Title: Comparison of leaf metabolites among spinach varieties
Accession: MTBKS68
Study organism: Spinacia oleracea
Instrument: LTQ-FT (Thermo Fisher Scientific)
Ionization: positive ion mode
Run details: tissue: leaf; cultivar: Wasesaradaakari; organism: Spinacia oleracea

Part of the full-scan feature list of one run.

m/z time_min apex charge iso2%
236.184 30.57 3.4e4 - -
967.198 30.61 2.6e4 - -
967.031 30.61 1.6e4 3 -
807.942 30.61 1.2e4 - -
356.586 30.65 1.6e4 - -
1160.435 30.65 9.8e3 - -
692.821 30.68 2.0e4 - -
359.076 30.68 8.4e3 - -
808.610 30.68 6.0e3 - -
304.636 30.68 4.4e3 - -
808.086 30.71 1.1e4 - -
1211.429 30.74 1.2e4 - -
966.863 30.74 1.0e4 - -
969.497 30.74 9.4e3 - -
844.640 30.78 2.6e4 - -
609.262 30.78 1.4e4 1 -
807.921 30.78 1.4e4 - -
969.294 30.78 1.3e4 - -
969.096 30.78 8.0e3 - -
143.117 30.78 4.7e3 - -
807.623 30.83 3.5e4 - -
808.422 30.83 6.2e3 - -
380.037 30.83 4.2e3 - -
969.948 30.86 3.3e4 - -
968.946 30.86 3.2e4 - -
808.585 30.86 5.9e3 - -
808.625 30.90 3.6e4 - -
266.232 30.90 3.2e4 - -
661.286 30.90 1.0e4 - -
207.159 30.90 8.5e3 - -
844.807 30.93 2.3e4 - -
808.254 30.93 8.3e3 - -
377.041 30.96 4.3e4 - -
970.148 30.96 2.4e4 - -
844.975 30.96 1.5e4 - -
188.019 30.96 9.5e3 - -
551.351 30.96 8.1e3 - -
969.324 30.96 7.9e3 - -
683.186 30.96 4.9e3 - -
844.475 30.99 4.9e4 - -
142.097 30.99 2.5e4 - -
1013.569 30.99 2.1e4 - -
970.347 30.99 1.4e4 - -
808.791 30.99 1.1e4 - -
807.808 30.99 6.5e3 - -
189.018 30.99 6.4e3 - -
1012.967 31.02 3.6e4 - -
811.918 31.02 2.4e4 - -
249.206 31.02 1.5e4 - -
143.118 31.02 5.7e3 - -
810.399 31.06 1.9e4 1 -
1045.363 31.06 1.8e4 - -
540.599 31.06 6.5e3 - -
844.435 31.10 5.9e3 - -
844.266 31.10 5.5e3 - -
379.038 31.13 3.1e4 - -
142.097 31.13 1.8e4 - -
1012.565 31.13 1.2e4 - -
188.019 31.13 8.2e3 - -
1013.168 31.17 3.9e4 - -
1045.162 31.17 2.5e4 - -
541.281 31.17 2.5e4 - -
1013.770 31.17 1.1e4 - -
807.940 31.17 8.5e3 - -
1012.943 31.17 6.3e3 - -
844.140 31.20 4.1e4 - -
378.042 31.20 7.5e3 - -
1045.564 31.24 1.4e4 - -
1012.767 31.27 2.9e4 - -
1044.962 31.27 2.6e4 - -
844.808 31.27 2.3e4 - -
189.017 31.27 7.0e3 - -
844.642 31.31 3.9e4 - -
266.232 31.31 3.1e4 - -
469.353 31.31 3.0e4 - -
1013.368 31.31 2.4e4 - -
843.973 31.31 1.5e4 - -
1211.176 31.31 7.3e3 - -
361.091 31.31 6.4e3 - -
380.023 31.31 6.2e3 - -
198.185 31.34 8.9e3 - -
376.034 31.38 4.4e4 - -
142.097 31.42 2.1e4 - -
1044.761 31.42 1.8e4 - -
394.328 31.42 8.7e3 - -
611.287 31.46 2.2e4 - -
609.263 31.46 1.3e4 - -
845.142 31.46 1.2e4 - -
540.599 31.46 7.2e3 - -
808.108 31.46 4.7e3 - -
713.170 31.53 4.0e4 1 -
810.378 31.53 2.0e4 - -
810.933 31.53 1.1e4 - -
1132.735 31.53 7.2e3 - -
540.620 31.53 6.4e3 - -
142.097 31.57 2.5e4 - -
394.332 31.60 7.6e3 - -
1139.648 31.64 1.1e4 - -
609.299 31.64 8.1e3 - -
377.041 31.68 3.9e4 - -
405.208 31.68 6.6e3 - -
415.197 31.71 8.3e3 - -
1140.652 31.75 7.8e3 - -
236.184 31.78 3.3e4 - -
266.232 31.78 3.1e4 - -
381.035 31.78 1.5e4 - -
224.185 31.78 1.0e4 - -
280.248 31.78 9.1e3 - -
188.019 31.78 8.9e3 - -
810.446 31.78 5.7e3 - -
812.422 31.78 5.4e3 - -
811.437 31.78 5.2e3 - -
142.097 31.82 2.1e4 - -
198.185 31.85 7.5e3 - -
551.351 31.89 1.1e4 - -
540.954 31.92 6.1e3 - -
610.265 31.92 3.9e3 - -
394.323 31.96 6.7e3 - -
266.232 32.03 3.0e4 - -
379.038 32.03 2.8e4 - -
553.261 32.06 9.2e3 3 -
239.211 32.06 4.9e3 - -
235.165 32.10 7.3e3 - -
361.091 32.17 8.0e3 - -
1103.699 32.17 7.6e3 - -
540.600 32.20 7.7e3 - -
348.570 32.24 2.0e4 - -
142.097 32.24 1.8e4 - -
348.563 32.24 8.8e3 - -
348.574 32.24 5.6e3 - -
381.035 32.27 1.4e4 - -
812.419 32.27 7.7e3 - -
843.452 32.27 5.5e3 - -
377.041 32.30 4.2e4 - -
143.118 32.30 7.5e3 - -
266.232 32.33 3.4e4 - -
266.227 32.33 4.7e3 - -
844.474 32.37 1.2e4 - -
215.163 32.40 1.7e4 - -
188.019 32.40 8.2e3 - -
380.036 32.40 5.3e3 - -
469.353 32.44 4.0e4 - -
266.232 32.44 3.8e4 - -
304.641 32.44 8.3e3 - -
224.185 32.48 1.4e4 - -
992.699 32.48 8.6e3 - -
992.929 32.52 1.4e4 - -
1241.440 32.52 1.2e4 - -
394.328 32.52 1.1e4 - -
736.490 32.52 7.6e3 - -
377.041 32.55 4.1e4 - -
249.206 32.55 1.3e4 - -
810.899 32.55 1.2e4 - -
667.128 32.59 1.9e4 - -
553.261 32.59 1.0e4 - -
405.208 32.59 6.0e3 - -
540.599 32.59 5.6e3 - -
992.552 32.62 3.4e4 - -
1241.191 32.66 1.5e4 - -
993.101 32.66 9.1e3 - -
189.018 32.66 6.6e3 - -
235.165 32.66 6.0e3 - -
379.038 32.70 2.8e4 - -
666.369 32.70 2.0e4 - -
649.342 32.70 1.7e4 - -
810.398 32.70 1.4e4 - -
1124.679 32.70 1.1e4 - -
394.318 32.70 7.0e3 - -
993.304 32.70 6.6e3 - -
236.184 32.73 2.9e4 - -
378.026 32.73 1.6e4 - -
992.901 32.73 9.9e3 - -
993.555 32.77 5.0e4 - -
992.729 32.77 7.9e3 - -
551.351 32.77 7.1e3 - -
1240.687 32.81 1.0e4 - -
1132.739 32.81 8.4e3 - -
224.185 32.84 1.1e4 - -
1240.938 32.88 1.9e4 - -
376.029 32.92 1.9e4 - -
609.262 32.92 1.3e4 - -
188.019 32.92 9.0e3 - -
415.197 32.92 7.4e3 - -
540.935 32.92 5.2e3 - -
681.144 32.95 2.6e4 - -
249.206 32.95 1.5e4 - -
376.045 32.95 5.8e3 - -
609.299 32.99 7.0e3 - -
316.282 33.02 1.3e4 - -
394.338 33.06 1.1e4 - -
1103.698 33.06 7.0e3 - -
377.032 33.06 4.6e3 - -
993.755 33.09 3.4e4 - -
188.019 33.09 1.0e4 - -
249.206 33.12 1.2e4 - -
810.949 33.16 5.8e3 - -
189.017 33.20 6.1e3 - -
553.595 33.23 9.0e3 - -
1241.683 33.27 4.3e3 - -
651.133 33.30 4.0e4 - -
610.263 33.30 5.1e3 - -
230.248 33.37 3.1e4 - -
742.539 33.40 5.9e3 - -
757.525 33.40 5.0e3 - -
377.041 33.44 4.4e4 - -
405.209 33.44 4.4e3 - -
469.353 33.47 4.5e4 - -
266.232 33.47 3.7e4 - -
379.038 33.47 2.7e4 - -
843.453 33.47 6.9e3 - -
376.045 33.47 3.6e3 - -
607.264 33.51 1.3e4 - -
188.019 33.51 8.3e3 - -
235.165 33.51 7.5e3 - -
304.636 33.51 5.2e3 - -
780.551 33.54 7.5e3 - -
810.899 33.58 1.2e4 - -
856.395 33.61 2.0e4 - -
609.261 33.61 1.2e4 - -
236.184 33.64 3.4e4 - -
839.369 33.64 1.9e4 1 -
280.248 33.64 7.3e3 - -
142.096 33.64 6.3e3 - -
198.185 33.67 7.5e3 - -
742.538 33.67 5.0e3 - -
415.197 33.74 9.1e3 - -
381.035 33.77 1.2e4 - -
249.206 33.77 1.2e4 - -
810.432 33.77 7.8e3 - -
610.210 33.80 1.3e4 - -
1120.727 33.80 1.1e4 - -
610.264 33.86 5.7e3 - -
825.390 33.90 4.7e4 1 -
266.232 33.90 2.9e4 - -
842.416 33.90 2.9e4 1 -
379.038 33.90 2.9e4 - -
812.442 33.90 2.0e4 - -
235.165 33.93 7.1e3 - -
825.352 33.93 6.1e3 - -
236.184 34.00 2.7e4 - -
394.332 34.00 1.2e4 - -
394.320 34.04 1.3e4 - -
1495.673 34.04 1.0e4 - -
810.899 34.07 1.6e4 - -
249.206 34.07 1.1e4 - -
188.019 34.07 8.5e3 - -
757.573 34.07 5.6e3 - -
714.550 34.11 1.6e4 1 -
1103.699 34.11 1.0e4 - -
1004.322 34.18 4.9e4 - -
469.353 34.18 4.2e4 - -
811.918 34.18 2.9e4 - -
280.248 34.18 6.1e3 - -
810.398 34.21 1.5e4 - -
361.091 34.21 8.4e3 - -
378.042 34.21 8.0e3 - -
347.076 34.21 5.9e3 - -
224.185 34.25 1.4e4 - -
405.209 34.25 4.9e3 - -
324.207 34.25 4.5e3 - -
810.879 34.28 1.6e4 - -
837.548 34.28 7.5e3 - -
143.117 34.28 4.6e3 - -
541.281 34.31 1.9e4 - -
803.659 34.31 1.3e4 - -
1005.324 34.31 7.1e3 - -
1119.670 34.31 5.0e3 - -
711.154 34.38 2.4e4 - -
381.035 34.38 1.6e4 - -
304.636 34.38 7.2e3 - -
1003.820 34.41 2.3e4 - -
249.206 34.41 1.3e4 - -
391.284 34.41 5.0e3 - -
1004.071 34.48 4.2e4 2 -
142.097 34.48 2.2e4 - -
394.335 34.48 9.6e3 - -
553.260 34.48 9.1e3 - -
1004.267 34.48 6.8e3 - -
415.448 34.48 5.1e3 - -
715.553 34.52 7.8e3 - -
1004.823 34.55 2.3e4 - -
810.432 34.59 9.0e3 - -
1339.093 34.59 8.4e3 - -
681.144 34.62 3.9e4 1 -
541.281 34.66 2.1e4 - -
235.183 34.66 4.6e3 - -
1277.168 34.69 2.7e4 - -
142.097 34.69 2.0e4 - -
812.419 34.69 1.0e4 - -
224.185 34.69 9.7e3 - -
843.453 34.69 9.3e3 - -
198.185 34.69 6.6e3 - -
811.439 34.69 5.9e3 - -
379.032 34.69 5.6e3 - -
377.041 34.73 4.3e4 - -
266.232 34.73 3.4e4 - -
1277.417 34.73 2.5e4 - -
1102.697 34.73 2.2e4 - -
803.459 34.73 1.5e4 - -
1495.688 34.73 1.0e4 - -
1276.917 34.77 4.0e4 1 -
1029.326 34.77 1.4e4 - -
810.448 34.77 6.0e3 - -
1276.666 34.80 1.8e4 1 -
142.097 34.84 1.7e4 - -
347.076 34.84 8.3e3 - -
143.118 34.88 6.3e3 - -
469.346 34.88 6.0e3 - -
380.023 34.91 5.7e3 - -
236.184 34.95 3.2e4 - -
609.264 34.95 1.4e4 - -
810.398 34.98 1.8e4 - -
235.182 34.98 1.4e4 - -
228.196 34.98 1.1e4 - -
780.552 34.98 1.0e4 - -
188.019 34.98 8.6e3 - -
1238.353 35.02 1.8e4 - -
361.091 35.09 6.7e3 - -
376.029 35.13 2.0e4 - -
378.026 35.13 1.4e4 - -
394.324 35.13 8.3e3 - -
756.536 35.13 8.0e3 - -
1133.739 35.13 7.8e3 - -
837.548 35.13 7.4e3 - -
397.754 35.13 5.4e3 - -
142.097 35.16 1.5e4 - -
742.537 35.16 1.1e4 - -
224.185 35.20 1.1e4 - -
391.284 35.20 8.7e3 - -
188.019 35.23 8.0e3 - -
757.574 35.23 5.6e3 - -
377.041 35.26 3.9e4 - -
617.419 35.26 3.8e4 1 -
405.208 35.30 4.8e3 - -
376.045 35.33 6.1e3 - -
378.278 35.33 5.8e3 - -
1132.735 35.44 1.1e4 - -
914.510 35.47 3.7e4 1 -
236.184 35.47 3.5e4 - -
266.232 35.47 3.0e4 - -
249.206 35.47 1.3e4 - -
224.185 35.47 7.8e3 - -
198.185 35.47 5.6e3 - -
142.097 35.51 2.0e4 - -
827.387 35.51 7.3e3 - -
818.914 35.51 5.3e3 - -
610.268 35.51 4.9e3 - -
810.899 35.54 1.0e4 - -
394.326 35.54 9.1e3 - -
380.037 35.54 5.1e3 - -
377.041 35.58 4.2e4 1 -
235.165 35.58 6.2e3 - -
391.284 35.61 5.7e3 - -
249.206 35.65 1.7e4 - -
826.383 35.65 1.5e4 - -
823.337 35.65 1.3e4 1 -
188.019 35.65 9.0e3 - -
143.118 35.65 8.4e3 - -
809.358 35.68 1.5e4 - -
347.076 35.68 8.3e3 - -
609.262 35.72 1.2e4 - -
840.363 35.72 9.5e3 - -
188.019 35.75 7.4e3 - -
541.280 35.82 2.2e4 - -
249.206 35.82 1.8e4 - -
492.704 35.82 1.1e4 - -
224.185 35.82 1.1e4 - -
811.382 35.82 9.4e3 - -
267.235 35.82 8.0e3 - -
609.299 35.86 8.4e3 - -
266.235 35.86 5.7e3 - -
540.956 35.89 6.0e3 - -
757.573 35.93 6.6e3 - -
677.349 35.96 1.8e4 1 -
361.091 35.96 8.3e3 - -
1103.701 35.96 8.1e3 - -
759.562 35.96 7.9e3 - -
610.262 35.96 5.5e3 - -
617.419 35.99 4.9e4 1 -
659.363 35.99 4.5e4 - -
1101.550 35.99 2.5e4 2 -
497.311 35.99 1.5e4 - -
1092.002 35.99 1.2e4 - -
1133.738 35.99 7.6e3 - -
843.454 36.03 1.7e4 - -
726.359 36.03 1.1e4 - -
812.420 36.03 9.8e3 - -
235.183 36.03 6.1e3 - -
740.491 36.03 4.9e3 - -
1091.813 36.06 3.5e4 - -
1101.802 36.06 2.3e4 2 -
1455.408 36.06 1.3e4 3 -
810.433 36.06 1.1e4 - -
391.284 36.06 8.6e3 - -
1092.252 36.10 1.2e4 - -
754.537 36.14 6.3e3 - -
378.278 36.14 5.7e3 - -
378.042 36.17 9.9e3 - -
810.934 36.17 8.9e3 - -
142.097 36.21 2.1e4 - -
